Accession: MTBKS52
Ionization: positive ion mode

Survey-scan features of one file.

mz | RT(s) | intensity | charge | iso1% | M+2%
154.967 | 822 | 9.9e0 | - | - | -
539.206 | 822 | 5.1e1 | - | - | -
399.313 | 822 | 1.0e1 | - | - | -
658.510 | 822 | 8.1e0 | - | - | -
140.999 | 824 | 3.8e1 | - | - | -
245.888 | 824 | 2.1e1 | - | - | -
483.281 | 825 | 3.7e1 | - | - | -
541.195 | 825 | 3.1e1 | - | - | -
578.193 | 825 | 1.4e1 | - | - | -
641.145 | 825 | 9.1e0 | - | - | -
186.975 | 826 | 2.7e1 | - | - | -
101.508 | 826 | 1.4e1 | - | - | -
505.260 | 826 | 3.7e1 | - | - | -
302.982 | 827 | 3.4e1 | - | - | -
284.923 | 827 | 1.7e1 | - | - | -
556.445 | 827 | 1.3e1 | - | - | -
639.130 | 827 | 1.1e1 | - | - | -
576.585 | 827 | 1.0e1 | - | - | -
443.336 | 827 | 8.8e0 | - | - | -
562.542 | 827 | 8.5e0 | - | - | -
542.194 | 827 | 8.1e0 | - | - | -
270.100 | 828 | 3.1e1 | - | - | -
142.991 | 828 | 2.1e1 | - | - | -
448.260 | 828 | 1.8e1 | - | - | -
399.319 | 828 | 1.0e1 | - | - | -
512.432 | 828 | 1.3e1 | - | - | -
101.505 | 828 | 1.1e1 | - | - | -
539.197 | 829 | 5.8e1 | - | - | -
145.962 | 829 | 3.1e1 | - | - | -
156.999 | 829 | 9.1e0 | - | - | -
424.381 | 830 | 1.4e1 | - | - | -
606.619 | 830 | 8.1e0 | - | - | -
128.961 | 830 | 1.1e1 | - | - | -
537.190 | 831 | 1.4e1 | - | - | -
548.524 | 831 | 1.1e1 | - | - | -
302.984 | 832 | 3.6e1 | - | - | -
541.199 | 832 | 2.2e1 | - | - | -
270.098 | 832 | 2.4e1 | - | - | -
137.963 | 833 | 1.1e1 | - | - | -
141.001 | 833 | 4.4e1 | - | - | -
448.271 | 833 | 1.3e1 | - | - | -
117.960 | 833 | 1.2e1 | - | - | -
114.018 | 833 | 1.0e1 | - | - | -
113.519 | 833 | 8.1e0 | - | - | -
223.991 | 834 | 2.2e1 | - | - | -
101.012 | 834 | 9.1e0 | - | - | -
140.996 | 834 | 4.1e1 | - | - | -
422.389 | 834 | 1.4e1 | - | - | -
796.583 | 834 | 8.1e0 | - | - | -
452.418 | 835 | 1.4e1 | - | - | -
101.511 | 835 | 1.4e1 | - | - | -
256.926 | 835 | 1.2e1 | - | - | -
286.913 | 835 | 1.0e1 | - | - | -
184.988 | 835 | 5.4e1 | - | - | -
243.891 | 835 | 4.7e1 | - | - | -
284.918 | 835 | 1.6e1 | - | - | -
113.972 | 836 | 2.0e1 | - | - | -
290.619 | 836 | 1.4e1 | - | - | -
101.507 | 836 | 1.2e1 | - | - | -
182.973 | 836 | 3.6e1 | - | - | -
137.968 | 836 | 1.1e1 | - | - | -
286.906 | 836 | 9.1e0 | - | - | -
496.434 | 837 | 1.1e1 | - | - | -
245.892 | 838 | 2.6e1 | - | - | -
100.014 | 838 | 2.5e1 | - | - | -
540.198 | 839 | 9.1e0 | - | - | -
165.991 | 840 | 1.7e1 | - | - | -
125.965 | 840 | 1.1e1 | - | - | -
113.966 | 841 | 1.9e1 | - | - | -
839.592 | 841 | 1.0e1 | - | - | -
834.634 | 841 | 1.8e1 | - | - | -
337.287 | 841 | 1.3e1 | - | - | -
186.981 | 842 | 3.9e1 | - | - | -
790.604 | 842 | 1.5e1 | - | - | -
114.019 | 842 | 1.1e1 | - | - | -
182.973 | 842 | 3.4e1 | - | - | -
101.009 | 842 | 1.2e1 | - | - | -
476.428 | 842 | 8.1e0 | - | - | -
417.262 | 843 | 1.2e1 | - | - | -
141.984 | 843 | 4.5e1 | - | - | -
113.017 | 843 | 4.2e1 | - | - | -
795.549 | 844 | 1.3e1 | - | - | -
524.528 | 844 | 8.1e0 | - | - | -
790.600 | 845 | 1.6e1 | - | - | -
578.567 | 845 | 1.0e1 | - | - | -
751.514 | 845 | 8.1e0 | - | - | -
144.986 | 845 | 2.0e1 | - | - | -
751.534 | 845 | 1.0e1 | - | - | -
101.966 | 845 | 9.7e0 | - | - | -
566.566 | 845 | 8.6e0 | - | - | -
224.990 | 845 | 8.1e0 | - | - | -
145.960 | 846 | 2.7e1 | - | - | -
746.587 | 846 | 1.6e1 | - | - | -
117.967 | 846 | 1.6e1 | - | - | -
422.392 | 846 | 1.4e1 | - | - | -
101.511 | 846 | 1.1e1 | - | - | -
752.527 | 847 | 8.1e0 | - | - | -
141.988 | 847 | 3.5e1 | - | - | -
380.346 | 847 | 1.0e1 | - | - | -
492.464 | 847 | 1.0e1 | - | - | -
140.998 | 848 | 5.4e1 | - | - | -
279.237 | 848 | 4.3e1 | - | - | -
518.480 | 848 | 8.1e0 | - | - | -
422.383 | 848 | 1.4e1 | - | - | -
377.331 | 848 | 1.0e1 | - | - | -
335.163 | 849 | 2.8e1 | - | - | -
117.962 | 849 | 1.6e1 | - | - | -
100.958 | 849 | 1.0e1 | - | - | -
540.460 | 849 | 9.1e0 | - | - | -
364.352 | 849 | 9.1e0 | - | - | -
165.990 | 850 | 1.7e1 | - | - | -
182.970 | 850 | 4.2e1 | - | - | -
429.335 | 850 | 8.1e0 | - | - | -
622.642 | 851 | 1.0e1 | - | - | -
245.886 | 851 | 3.3e1 | - | - | -
452.415 | 851 | 1.6e1 | - | - | -
113.964 | 851 | 1.3e1 | - | - | -
280.240 | 851 | 1.2e1 | - | - | -
156.991 | 851 | 1.0e1 | - | - | -
142.993 | 852 | 2.3e1 | - | - | -
497.328 | 852 | 2.2e1 | - | - | -
144.985 | 852 | 1.8e1 | - | - | -
124.961 | 852 | 8.1e0 | - | - | -
549.415 | 852 | 3.0e1 | - | - | -
138.978 | 852 | 1.3e1 | - | - | -
385.190 | 852 | 8.1e0 | - | - | -
590.569 | 853 | 8.1e0 | - | - | -
604.581 | 853 | 1.0e1 | - | - | -
128.957 | 853 | 9.1e0 | - | - | -
728.510 | 854 | 2.1e1 | - | - | -
478.441 | 854 | 1.0e1 | - | - | -
734.443 | 854 | 1.0e1 | - | - | -
145.959 | 855 | 3.3e1 | - | - | -
658.526 | 855 | 1.4e1 | - | - | -
468.462 | 855 | 1.1e1 | - | - | -
101.968 | 855 | 9.1e0 | - | - | -
662.665 | 855 | 1.0e1 | - | - | -
114.019 | 855 | 1.0e1 | - | - | -
382.335 | 855 | 9.1e0 | - | - | -
532.407 | 856 | 1.8e1 | - | - | -
592.591 | 856 | 1.1e1 | - | - | -
465.383 | 856 | 1.0e1 | - | - | -
338.351 | 856 | 9.8e0 | - | - | -
633.432 | 857 | 3.8e1 | - | - | -
599.423 | 857 | 3.1e1 | - | - | -
617.437 | 857 | 2.4e1 | - | - | -
158.969 | 857 | 2.2e1 | - | - | -
549.409 | 857 | 1.9e1 | - | - | -
101.011 | 857 | 1.3e1 | - | - | -
113.526 | 857 | 8.1e0 | - | - | -
141.988 | 858 | 3.9e1 | - | - | -
408.380 | 858 | 9.1e0 | - | - | -
100.015 | 858 | 1.9e1 | - | - | -
600.419 | 858 | 1.7e1 | - | - | -
154.968 | 858 | 1.2e1 | - | - | -
293.880 | 858 | 7.9e0 | - | - | -
672.440 | 859 | 2.1e1 | - | - | -
634.429 | 859 | 1.8e1 | - | - | -
466.424 | 859 | 1.8e1 | - | - | -
101.509 | 859 | 1.6e1 | - | - | -
186.981 | 859 | 3.6e1 | - | - | -
245.886 | 859 | 3.5e1 | - | - | -
566.582 | 859 | 1.1e1 | - | - | -
674.670 | 859 | 9.1e0 | - | - | -
256.916 | 860 | 1.6e1 | - | - | -
632.636 | 860 | 1.5e1 | - | - | -
602.566 | 860 | 1.1e1 | - | - | -
284.922 | 861 | 2.1e1 | - | - | -
256.922 | 861 | 1.5e1 | - | - | -
576.550 | 861 | 1.2e1 | - | - | -
526.442 | 861 | 1.3e1 | - | - | -
111.972 | 861 | 9.5e0 | - | - | -
144.988 | 862 | 2.2e1 | - | - | -
247.882 | 862 | 1.1e1 | - | - | -
512.538 | 862 | 9.1e0 | - | - | -
438.387 | 862 | 9.1e0 | - | - | -
546.512 | 862 | 1.0e1 | - | - | -
602.602 | 862 | 9.1e0 | - | - | -
140.997 | 863 | 5.0e1 | - | - | -
117.964 | 863 | 1.4e1 | - | - | -
186.985 | 863 | 3.2e1 | - | - | -
422.393 | 863 | 1.6e1 | - | - | -
839.481 | 863 | 1.0e1 | - | - | -
115.967 | 864 | 3.3e1 | - | - | -
241.891 | 864 | 2.4e1 | - | - | -
101.008 | 864 | 1.4e1 | - | - | -
606.592 | 864 | 1.3e1 | - | - | -
141.989 | 865 | 3.9e1 | - | - | -
506.263 | 865 | 1.3e1 | - | - | -
530.484 | 865 | 8.3e0 | - | - | -
506.467 | 865 | 1.7e1 | - | - | -
454.447 | 865 | 1.1e1 | - | - | -
313.911 | 865 | 8.9e0 | - | - | -
582.604 | 866 | 1.1e1 | - | - | -
522.520 | 866 | 1.0e1 | - | - | -
223.993 | 867 | 2.6e1 | - | - | -
440.422 | 867 | 1.1e1 | - | - | -
552.558 | 867 | 2.0e1 | - | - | -
494.484 | 867 | 1.6e1 | - | - | -
145.959 | 868 | 3.2e1 | - | - | -
158.962 | 868 | 1.6e1 | - | - | -
648.652 | 868 | 1.3e1 | - | - | -
496.507 | 868 | 1.0e1 | - | - | -
479.444 | 868 | 8.1e0 | - | - | -
110.021 | 868 | 1.9e1 | - | - | -
137.965 | 868 | 1.3e1 | - | - | -
125.975 | 868 | 9.9e0 | - | - | -
102.130 | 868 | 9.1e0 | - | - | -
466.276 | 869 | 4.5e1 | - | - | -
539.203 | 869 | 4.4e1 | - | - | -
270.099 | 869 | 4.3e1 | - | - | -
113.016 | 869 | 2.8e1 | - | - | -
568.597 | 869 | 9.1e0 | - | - | -
185.991 | 869 | 8.5e0 | - | - | -
115.969 | 870 | 2.9e1 | - | - | -
144.989 | 870 | 1.5e1 | - | - | -
576.565 | 870 | 1.6e1 | - | - | -
510.491 | 870 | 1.4e1 | - | - | -
512.529 | 870 | 1.2e1 | - | - | -
624.643 | 870 | 9.1e0 | - | - | -
687.124 | 870 | 9.1e0 | - | - | -
609.626 | 871 | 1.3e1 | - | - | -
101.009 | 871 | 8.1e0 | - | - | -
142.992 | 871 | 2.7e1 | - | - | -
145.955 | 871 | 2.5e1 | - | - | -
608.624 | 871 | 1.8e1 | - | - | -
520.492 | 871 | 1.6e1 | - | - | -
506.276 | 871 | 1.1e1 | - | - | -
186.986 | 872 | 3.5e1 | - | - | -
564.558 | 872 | 1.7e1 | - | - | -
114.016 | 872 | 1.4e1 | - | - | -
640.168 | 872 | 1.0e1 | - | - | -
541.197 | 873 | 2.1e1 | - | - | -
616.593 | 873 | 1.4e1 | - | - | -
560.524 | 873 | 1.2e1 | - | - | -
313.908 | 873 | 1.0e1 | - | - | -
245.892 | 873 | 3.4e1 | - | - | -
592.597 | 873 | 1.9e1 | - | - | -
454.453 | 873 | 1.3e1 | - | - | -
588.556 | 873 | 1.2e1 | - | - | -
448.254 | 874 | 3.3e1 | - | - | -
468.481 | 874 | 1.0e1 | - | - | -
114.017 | 874 | 1.0e1 | - | - | -
270.104 | 875 | 3.5e1 | - | - | -
505.264 | 876 | 4.1e1 | - | - | -
142.991 | 876 | 1.8e1 | - | - | -
539.212 | 876 | 4.2e1 | - | - | -
590.569 | 876 | 1.2e1 | - | - | -
565.556 | 876 | 1.1e1 | - | - | -
101.971 | 876 | 1.1e1 | - | - | -
466.273 | 877 | 3.5e1 | - | - | -
145.962 | 877 | 2.7e1 | - | - | -
338.344 | 877 | 1.3e1 | - | - | -
516.454 | 877 | 9.1e0 | - | - | -
575.428 | 877 | 9.1e0 | - | - | -
182.194 | 877 | 1.4e1 | - | - | -
554.581 | 877 | 1.4e1 | - | - | -
662.657 | 877 | 9.1e0 | - | - | -
137.970 | 877 | 8.1e0 | - | - | -
534.506 | 878 | 2.3e1 | - | - | -
522.512 | 878 | 1.3e1 | - | - | -
422.390 | 878 | 1.2e1 | - | - | -
408.381 | 878 | 8.4e0 | - | - | -
606.610 | 878 | 2.3e1 | - | - | -
608.619 | 878 | 1.5e1 | - | - | -
648.660 | 878 | 1.3e1 | - | - | -
101.505 | 878 | 1.1e1 | - | - | -
113.015 | 879 | 3.4e1 | - | - | -
223.996 | 879 | 2.5e1 | - | - | -
142.993 | 879 | 2.3e1 | - | - | -
290.618 | 879 | 1.0e1 | - | - | -
548.537 | 879 | 1.5e1 | - | - | -
558.507 | 879 | 9.1e0 | - | - | -
539.203 | 880 | 4.5e1 | - | - | -
100.013 | 880 | 2.2e1 | - | - | -
454.453 | 880 | 1.5e1 | - | - | -
553.570 | 880 | 1.3e1 | - | - | -
140.999 | 880 | 4.8e1 | - | - | -
536.521 | 880 | 1.5e1 | - | - | -
652.660 | 881 | 1.2e1 | - | - | -
154.967 | 881 | 7.9e0 | - | - | -
554.568 | 881 | 1.8e1 | - | - | -
483.275 | 881 | 1.7e1 | - | - | -
576.565 | 882 | 1.8e1 | - | - | -
560.514 | 882 | 1.8e1 | - | - | -
592.594 | 882 | 2.0e1 | 1 | 51 | -
284.921 | 883 | 3.3e1 | - | - | -
480.459 | 883 | 2.1e1 | - | - | -
648.652 | 883 | 1.5e1 | - | - | -
101.013 | 883 | 1.5e1 | - | - | -
614.531 | 883 | 8.4e0 | - | - | -
141.989 | 883 | 5.8e1 | - | - | -
505.268 | 883 | 4.7e1 | - | - | -
117.962 | 883 | 1.5e1 | - | - | -
570.488 | 883 | 1.3e1 | - | - | -
146.982 | 883 | 1.1e1 | - | - | -
602.585 | 884 | 1.8e1 | - | - | -
522.515 | 884 | 1.7e1 | - | - | -
548.515 | 884 | 1.6e1 | - | - | -
158.966 | 884 | 1.3e1 | - | - | -
662.650 | 884 | 1.3e1 | - | - | -
660.636 | 884 | 1.2e1 | - | - | -
142.998 | 884 | 2.4e1 | - | - | -
562.543 | 884 | 2.2e1 | - | - | -
102.130 | 884 | 1.2e1 | - | - | -
114.022 | 884 | 9.1e0 | - | - | -
541.206 | 885 | 3.6e1 | - | - | -
495.490 | 885 | 1.2e1 | - | - | -
520.498 | 885 | 2.6e1 | - | - | -
165.996 | 885 | 1.7e1 | - | - | -
568.584 | 885 | 1.4e1 | - | - | -
610.618 | 885 | 1.3e1 | - | - | -
490.453 | 885 | 1.1e1 | - | - | -
597.629 | 885 | 1.1e1 | - | - | -
702.710 | 885 | 8.1e0 | - | - | -
505.262 | 886 | 4.5e1 | - | - | -
566.570 | 886 | 2.6e1 | - | - | -
578.568 | 886 | 2.4e1 | - | - | -
113.969 | 886 | 1.6e1 | - | - | -
450.316 | 886 | 8.1e0 | - | - | -
246.892 | 886 | 1.4e1 | - | - | -
540.446 | 886 | 1.2e1 | - | - | -
535.521 | 886 | 1.0e1 | - | - | -
528.553 | 886 | 9.1e0 | - | - | -
186.983 | 887 | 3.6e1 | - | - | -
245.889 | 887 | 3.0e1 | - | - | -
483.283 | 887 | 1.1e1 | - | - | -
291.608 | 887 | 9.6e0 | - | - | -
524.531 | 887 | 2.0e1 | - | - | -
593.609 | 887 | 1.2e1 | - | - | -
380.362 | 887 | 9.1e0 | - | - | -
541.570 | 887 | 8.1e0 | - | - | -
313.282 | 888 | 6.3e1 | - | - | -
678.685 | 888 | 1.4e1 | - | - | -
293.888 | 888 | 1.0e1 | - | - | -
856.523 | 888 | 9.1e0 | - | - | -
508.493 | 888 | 3.0e1 | - | - | -
650.662 | 888 | 1.9e1 | - | - | -
537.522 | 888 | 1.6e1 | - | - | -
484.493 | 888 | 1.3e1 | - | - | -
115.970 | 889 | 2.9e1 | - | - | -
592.591 | 889 | 2.7e1 | - | - | -
560.526 | 889 | 2.6e1 | - | - | -
244.888 | 889 | 1.9e1 | - | - | -
564.562 | 889 | 2.8e1 | - | - | -
496.484 | 889 | 2.7e1 | - | - | -
620.614 | 889 | 2.0e1 | - | - | -
575.540 | 889 | 1.2e1 | - | - | -
313.922 | 889 | 9.1e0 | - | - | -
284.919 | 890 | 3.1e1 | - | - | -
594.614 | 890 | 2.4e1 | - | - | -
552.563 | 890 | 2.3e1 | - | - | -
622.636 | 890 | 2.2e1 | - | - | -
616.591 | 890 | 2.2e1 | - | - | -
142.991 | 890 | 2.1e1 | - | - | -
483.274 | 890 | 1.6e1 | - | - | -
178.995 | 890 | 8.1e0 | - | - | -
311.263 | 890 | 4.3e1 | - | - | -
478.451 | 890 | 1.4e1 | - | - | -
596.622 | 891 | 2.2e1 | - | - | -
161.984 | 891 | 8.1e0 | - | - | -
671.637 | 891 | 8.1e0 | - | - | -
466.270 | 891 | 2.3e1 | - | - | -
646.643 | 891 | 1.8e1 | - | - | -
146.988 | 891 | 1.2e1 | - | - | -
245.886 | 892 | 4.3e1 | - | - | -
535.512 | 892 | 1.9e1 | - | - | -
449.266 | 892 | 1.1e1 | - | - | -
113.525 | 892 | 8.1e0 | - | - | -
559.517 | 892 | 8.1e0 | - | - | -
578.576 | 892 | 3.7e1 | - | - | -
270.097 | 892 | 2.5e1 | - | - | -
524.517 | 892 | 2.4e1 | - | - | -
567.585 | 892 | 2.2e1 | - | - | -
244.893 | 892 | 1.8e1 | - | - | -
137.972 | 892 | 1.1e1 | - | - | -
634.626 | 893 | 2.5e1 | - | - | -
602.575 | 893 | 2.2e1 | - | - | -
539.538 | 893 | 1.5e1 | - | - | -
558.500 | 893 | 1.3e1 | - | - | -
656.632 | 893 | 1.1e1 | - | - | -
539.203 | 893 | 5.3e1 | - | - | -
550.533 | 893 | 2.3e1 | - | - | -
532.485 | 893 | 2.1e1 | - | - | -
467.278 | 893 | 2.1e1 | - | - | -
674.657 | 893 | 1.4e1 | - | - | -
186.981 | 894 | 4.3e1 | - | - | -
564.558 | 894 | 3.5e1 | - | - | -
282.288 | 894 | 3.4e1 | - | - | -
286.913 | 894 | 2.2e1 | - | - | -
504.462 | 894 | 2.2e1 | - | - | -
650.665 | 894 | 2.1e1 | - | - | -
591.570 | 894 | 1.6e1 | - | - | -
470.494 | 894 | 1.3e1 | - | - | -
246.890 | 894 | 1.2e1 | - | - | -
639.156 | 895 | 2.3e1 | - | - | -
596.610 | 895 | 2.1e1 | - | - | -
131.533 | 895 | 9.1e0 | - | - | -
311.261 | 895 | 2.7e1 | - | - | -
632.632 | 895 | 2.1e1 | - | - | -
